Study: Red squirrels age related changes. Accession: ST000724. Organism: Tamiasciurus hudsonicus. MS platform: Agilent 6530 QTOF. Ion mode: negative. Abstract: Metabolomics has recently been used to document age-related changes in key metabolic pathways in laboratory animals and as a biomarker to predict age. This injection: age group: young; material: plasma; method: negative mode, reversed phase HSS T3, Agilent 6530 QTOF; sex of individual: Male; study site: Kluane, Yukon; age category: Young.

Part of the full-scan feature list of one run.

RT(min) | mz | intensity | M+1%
0.96 | 221.016 | 3.0e3 | -
0.97 | 313.051 | 7.4e3 | -
0.97 | 159.030 | 6.9e3 | -
0.97 | 202.051 | 6.0e3 | -
0.97 | 407.130 | 3.1e3 | -
0.97 | 269.025 | 2.5e3 | -
0.97 | 331.084 | 1.8e3 | -
0.98 | 333.094 | 9.9e3 | 16
0.98 | 350.144 | 3.0e3 | -
0.98 | 275.075 | 2.1e3 | -
0.98 | 383.122 | 2.0e3 | -
0.98 | 404.101 | 1.9e3 | -
0.98 | 233.029 | 1.6e3 | -
0.99 | 186.045 | 9.6e3 | -
0.99 | 136.993 | 8.5e3 | -
0.99 | 174.041 | 6.7e3 | -
0.99 | 91.030 | 5.8e3 | -
0.99 | 227.018 | 4.6e3 | -
0.99 | 241.049 | 3.7e3 | -
0.99 | 190.048 | 3.4e3 | -
0.99 | 203.027 | 3.3e3 | -
0.99 | 307.032 | 3.2e3 | -
0.99 | 71.015 | 2.8e3 | -
0.99 | 444.998 | 2.8e3 | -
0.99 | 244.049 | 1.5e3 | -
1.00 | 146.047 | 3.7e3 | -
1.00 | 323.014 | 1.9e3 | -
1.00 | 181.063 | 1.5e3 | -
1.00 | 118.998 | 4.6e3 | -
1.01 | 229.080 | 1.7e3 | -
1.02 | 129.022 | 7.3e3 | -
1.02 | 335.050 | 4.3e3 | -
1.02 | 359.056 | 3.8e3 | -
1.02 | 224.979 | 3.2e3 | -
1.02 | 257.074 | 2.5e3 | -
1.03 | 381.033 | 3.2e3 | -
1.03 | 62.991 | 3.1e3 | -
1.03 | 245.061 | 2.4e3 | -
1.04 | 365.032 | 1.7e3 | -
1.05 | 405.029 | 5.4e3 | -
1.05 | 111.009 | 5.0e3 | 10
1.05 | 130.050 | 2.7e3 | -
1.05 | 427.012 | 2.0e3 | -
1.05 | 248.979 | 8.3e3 | 10
1.05 | 195.039 | 2.2e3 | -
1.05 | 310.969 | 2.0e3 | -
1.06 | 270.961 | 4.1e3 | -
1.07 | 396.047 | 2.8e3 | -
1.07 | 213.003 | 2.0e3 | -
1.08 | 202.050 | 2.0e3 | -
1.08 | 160.841 | 1.9e3 | -
1.08 | 144.029 | 1.5e3 | -
1.09 | 169.047 | 7.9e3 | 10
1.09 | 217.033 | 4.4e3 | -
1.09 | 379.091 | 3.6e3 | -
1.09 | 252.948 | 2.2e3 | -
1.09 | 57.035 | 1.7e3 | -
1.10 | 157.012 | 9.1e3 | -
1.10 | 247.044 | 5.4e3 | -
1.10 | 250.954 | 3.9e3 | -
1.10 | 286.927 | 2.2e3 | -
1.10 | 316.103 | 2.0e3 | -
1.11 | 268.075 | 5.1e3 | -
1.11 | 192.993 | 4.6e3 | -
1.11 | 238.030 | 3.3e3 | -
1.11 | 288.925 | 2.4e3 | -
1.11 | 327.026 | 1.9e3 | -
1.11 | 194.987 | 1.7e3 | -
1.11 | 315.032 | 1.6e3 | -
1.12 | 264.071 | 3.5e3 | -
1.12 | 240.042 | 2.5e3 | -
1.12 | 187.012 | 1.6e3 | -
1.14 | 131.035 | 1.8e3 | -
1.15 | 176.976 | 2.7e3 | -
1.15 | 407.083 | 2.4e3 | -
1.15 | 99.009 | 2.0e3 | -
1.15 | 213.889 | 2.0e3 | -
1.15 | 174.977 | 1.0e4 | -
1.15 | 73.030 | 7.1e3 | -
1.15 | 257.029 | 7.0e3 | -
1.15 | 229.033 | 5.8e3 | -
1.15 | 185.007 | 3.5e3 | -
1.15 | 236.968 | 3.0e3 | -
1.15 | 195.810 | 2.9e3 | -
1.15 | 196.960 | 1.7e3 | -
1.15 | 361.090 | 1.5e3 | -
1.16 | 279.858 | 2.3e3 | -
1.16 | 277.862 | 1.8e3 | -
1.16 | 342.055 | 1.5e3 | -
1.17 | 197.807 | 3.2e3 | -
1.17 | 277.859 | 2.3e3 | -
1.17 | 291.035 | 1.8e3 | -
1.18 | 269.079 | 3.6e3 | -
1.18 | 215.886 | 1.6e3 | -
1.19 | 199.804 | 1.6e3 | -
1.20 | 137.035 | 9.6e3 | 11
1.20 | 167.003 | 4.8e3 | -
1.21 | 185.994 | 1.1e4 | -
1.21 | 288.877 | 4.8e3 | -
1.21 | 247.984 | 3.1e3 | -
1.22 | 257.077 | 8.2e3 | -
1.22 | 196.023 | 6.4e3 | 15
1.22 | 240.046 | 6.0e3 | -
1.22 | 164.011 | 4.4e3 | -
1.22 | 308.098 | 4.3e3 | -
1.22 | 187.991 | 4.0e3 | -
1.22 | 290.875 | 4.0e3 | -
1.22 | 302.051 | 3.6e3 | -
1.22 | 166.010 | 1.9e3 | -
1.22 | 292.871 | 1.6e3 | -
1.23 | 280.065 | 9.4e3 | -
1.23 | 418.098 | 4.2e3 | 39
1.23 | 331.089 | 2.2e3 | -
1.25 | 288.120 | 5.6e3 | -
1.25 | 244.052 | 1.5e3 | -
1.26 | 130.051 | 8.7e3 | -
1.26 | 193.018 | 1.9e3 | -
1.27 | 187.011 | 2.7e3 | -
1.28 | 441.085 | 3.5e3 | -
1.28 | 125.021 | 2.4e3 | -
1.28 | 231.098 | 1.7e3 | -
1.29 | 115.038 | 5.4e3 | -
1.29 | 160.061 | 4.0e3 | -
1.29 | 171.040 | 3.1e3 | -
1.29 | 419.106 | 2.8e3 | -
1.29 | 219.015 | 2.2e3 | -
1.29 | 270.973 | 1.5e3 | -
1.30 | 129.021 | 2.2e3 | -
1.30 | 155.014 | 1.9e3 | -
1.30 | 210.986 | 1.5e3 | -
1.30 | 395.095 | 2.6e3 | -
1.30 | 291.036 | 2.4e3 | -
1.30 | 169.047 | 2.1e3 | 12
1.30 | 158.081 | 2.1e3 | -
1.30 | 139.001 | 1.8e3 | -
1.31 | 202.049 | 2.3e3 | -
1.32 | 111.018 | 2.0e3 | -
1.33 | 188.056 | 8.5e3 | -
1.33 | 320.073 | 4.0e3 | -
1.33 | 176.975 | 2.4e3 | -
1.34 | 73.030 | 8.0e3 | 7
1.34 | 238.025 | 6.6e3 | 20
1.34 | 159.030 | 5.6e3 | -
1.34 | 191.024 | 5.0e3 | -
1.34 | 216.042 | 4.4e3 | -
1.34 | 470.129 | 4.2e3 | 26
1.35 | 248.054 | 8.5e3 | -
1.35 | 385.100 | 7.6e3 | 22
1.35 | 174.978 | 6.0e3 | -
1.35 | 407.084 | 5.8e3 | 26
1.35 | 320.076 | 4.1e3 | -
1.35 | 257.029 | 4.0e3 | -
1.35 | 306.054 | 4.0e3 | -
1.35 | 342.057 | 2.9e3 | -
1.35 | 218.046 | 2.2e3 | -
1.35 | 360.128 | 2.1e3 | -
1.35 | 528.088 | 1.5e3 | -
1.35 | 205.036 | 7.4e3 | 16
1.35 | 175.022 | 2.1e3 | -
1.35 | 285.061 | 1.6e3 | -
1.36 | 361.092 | 1.0e4 | 19
1.36 | 230.995 | 2.0e3 | -
1.37 | 136.992 | 4.6e3 | -
1.37 | 230.999 | 1.7e3 | -
1.39 | 333.093 | 7.7e3 | 16
1.39 | 511.143 | 7.2e3 | 24
1.39 | 341.029 | 2.1e3 | -
1.39 | 311.050 | 1.9e3 | -
1.40 | 611.143 | 3.3e3 | 33
1.40 | 260.024 | 2.6e3 | -
1.41 | 379.086 | 4.6e3 | -
1.41 | 245.065 | 1.5e3 | -
1.42 | 393.103 | 1.1e4 | 20
1.42 | 139.015 | 1.7e3 | -
1.42 | 461.091 | 1.6e3 | -
1.43 | 147.028 | 9.3e3 | 10
1.43 | 217.034 | 2.6e3 | -
1.43 | 162.996 | 2.5e3 | -
1.44 | 215.044 | 7.6e3 | -
1.44 | 187.025 | 2.4e3 | -
1.45 | 177.076 | 3.0e3 | -
1.45 | 326.035 | 2.0e3 | -
1.46 | 130.050 | 9.5e3 | -
1.47 | 202.072 | 2.0e3 | -
1.49 | 382.993 | 1.8e3 | -
1.50 | 164.835 | 2.9e3 | -
1.50 | 312.109 | 2.7e3 | -
1.50 | 257.076 | 2.3e3 | -
1.50 | 145.057 | 3.6e3 | 12
1.51 | 204.086 | 3.1e3 | -
1.51 | 318.070 | 1.7e3 | -
1.52 | 227.067 | 1.5e3 | -
1.53 | 133.050 | 9.3e3 | -
1.53 | 256.115 | 5.1e3 | -
1.53 | 389.187 | 4.1e3 | 16
1.53 | 401.131 | 2.0e3 | -
1.53 | 290.930 | 1.5e3 | -
1.54 | 160.998 | 7.3e3 | 8
1.54 | 253.092 | 7.2e3 | -
1.54 | 73.030 | 4.5e3 | -
